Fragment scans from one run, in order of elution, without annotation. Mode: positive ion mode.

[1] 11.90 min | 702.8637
{"peakList": [[226.9516,1000],[90.9771,653],[158.9641,550],[74.0970,52],[362.9261,42],[294.9393,41],[303.3095,41],[303.3488,39],[89.0601,34]]}

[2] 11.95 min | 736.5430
{"peakList": [[74.0970,1000],[75.1001,175],[57.0705,127],[497.2735,54],[496.2653,52],[76.0761,52],[609.3922,47],[552.3226,42],[441.2087,39],[384.1436,39]]}

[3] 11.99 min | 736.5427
{"peakList": [[74.0970,1000],[57.0706,130],[495.2657,100],[439.2031,69],[551.3284,54],[383.1411,44],[607.3906,31]]}

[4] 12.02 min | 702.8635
{"peakList": [[226.9514,1000],[90.9771,705],[158.9642,620],[74.0971,71],[125.0961,65],[362.9264,62]]}

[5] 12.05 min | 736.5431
{"peakList": [[74.0970,1000],[75.1004,189],[57.0705,123],[497.2709,59],[76.0761,53],[496.2701,47],[440.2051,41],[64.9779,33],[221.2618,32],[676.0191,31]]}

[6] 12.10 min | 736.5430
{"peakList": [[74.0970,1000],[57.0704,104],[75.1003,103],[303.3089,70],[496.2687,67],[303.3467,63],[92.1286,41],[142.0887,35]]}

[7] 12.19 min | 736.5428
{"peakList": [[74.0970,1000],[57.0705,126],[495.2638,107],[303.3160,70],[90.9770,62],[226.9498,57],[439.1989,52],[551.3348,50],[383.1399,37],[203.1825,35]]}

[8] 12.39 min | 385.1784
{"peakList": [[385.1774,1000],[224.2436,102],[64.9780,76],[63.9546,64]]}

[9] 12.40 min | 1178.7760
{"peakList": [[226.9513,1000],[158.9641,354],[430.9124,284],[90.9770,231],[362.9267,228],[498.9006,77],[294.9383,58],[303.3173,57],[159.9987,44]]}

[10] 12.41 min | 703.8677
{"peakList": [[159.9981,1000],[226.9515,291],[295.9730,255],[90.9771,253],[158.9641,177],[227.9550,109],[159.9671,63]]}

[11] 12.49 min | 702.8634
{"peakList": [[226.9515,1000],[90.9771,670],[158.9641,586],[362.9245,48],[303.3308,34]]}

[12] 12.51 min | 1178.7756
{"peakList": [[226.9514,1000],[158.9641,361],[430.9139,318],[362.9260,288],[90.9771,253],[498.9001,58],[294.9388,57],[303.3196,32]]}

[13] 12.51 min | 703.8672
{"peakList": [[159.9981,1000],[226.9515,266],[295.9729,243],[90.9769,233],[158.9642,186],[227.9539,94],[159.9673,51]]}

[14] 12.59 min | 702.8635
{"peakList": [[226.9514,1000],[90.9771,650],[158.9641,604],[362.9272,51],[294.9388,31]]}

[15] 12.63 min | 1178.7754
{"peakList": [[226.9514,1000],[158.9641,392],[362.9256,312],[430.9124,266],[90.9771,219],[498.8997,60],[294.9387,56],[216.9452,55],[566.8879,46],[216.9709,40]]}

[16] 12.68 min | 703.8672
{"peakList": [[159.9981,1000],[226.9518,271],[90.9771,255],[158.9643,236],[295.9733,218],[227.9554,115],[159.9674,39],[303.3491,35],[303.3095,33]]}

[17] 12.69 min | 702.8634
{"peakList": [[226.9515,1000],[90.9771,709],[158.9641,647],[362.9252,44]]}

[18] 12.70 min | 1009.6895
{"peakList": [[1009.6876,1000],[226.9521,202],[159.9980,147],[90.9770,124],[173.1326,118],[158.9641,75],[224.2569,37],[714.7327,34],[224.8993,34],[503.8162,33]]}

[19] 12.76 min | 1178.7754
{"peakList": [[226.9515,1000],[158.9641,358],[362.9264,300],[430.9131,286],[90.9771,261],[294.9395,72],[498.8995,58],[566.8846,40]]}

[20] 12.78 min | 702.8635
{"peakList": [[226.9515,1000],[90.9771,706],[158.9641,612],[362.9254,48]]}

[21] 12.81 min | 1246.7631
{"peakList": [[226.9514,1000],[430.9132,358],[158.9641,345],[362.9258,290],[90.9770,220],[498.9006,89],[294.9377,60],[566.8873,52]]}

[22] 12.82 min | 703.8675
{"peakList": [[159.9981,1000],[226.9514,351],[90.9771,309],[158.9641,247],[295.9728,186],[227.9549,141],[159.9670,50],[218.9896,38],[91.9804,31]]}

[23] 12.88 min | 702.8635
{"peakList": [[226.9514,1000],[90.9771,621],[158.9641,537],[362.9260,58]]}

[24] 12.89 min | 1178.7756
{"peakList": [[226.9515,1000],[158.9641,344],[362.9259,297],[430.9132,252],[90.9771,240],[498.9009,63],[294.9380,50],[303.3286,38]]}

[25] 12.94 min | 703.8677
{"peakList": [[159.9981,1000],[226.9515,315],[90.9771,311],[158.9639,229],[295.9732,183],[227.9550,111],[159.9673,54]]}

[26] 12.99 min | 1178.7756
{"peakList": [[226.9514,1000],[158.9641,361],[430.9134,303],[362.9259,250],[90.9771,228],[498.8996,68],[294.9395,58],[217.8811,43]]}

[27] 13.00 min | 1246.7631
{"peakList": [[226.9514,1000],[158.9640,335],[430.9136,324],[362.9257,270],[90.9771,186],[498.8989,84],[217.7768,67],[294.9388,57],[566.8873,43],[303.3279,31]]}

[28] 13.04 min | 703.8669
{"peakList": [[159.9981,1000],[226.9513,345],[90.9771,336],[158.9642,219],[295.9731,199],[227.9548,158],[159.9673,62],[91.9803,38],[218.9679,37]]}

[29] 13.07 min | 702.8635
{"peakList": [[226.9514,1000],[90.9771,793],[158.9641,712],[362.9255,51]]}

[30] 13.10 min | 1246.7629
{"peakList": [[226.9514,1000],[362.9266,308],[430.9138,305],[158.9642,287],[90.9771,170],[498.9004,99],[294.9395,58],[566.8875,43]]}

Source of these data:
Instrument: Q Exactive HF
Preparation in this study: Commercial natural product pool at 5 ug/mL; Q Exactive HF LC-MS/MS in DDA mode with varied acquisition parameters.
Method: DDA, isotope exclusion off
Material: commercial natural products pool
Dose: 5 ug/mL
Project: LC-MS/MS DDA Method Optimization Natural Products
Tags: Natural compounds, Parameters, DDA
Accession: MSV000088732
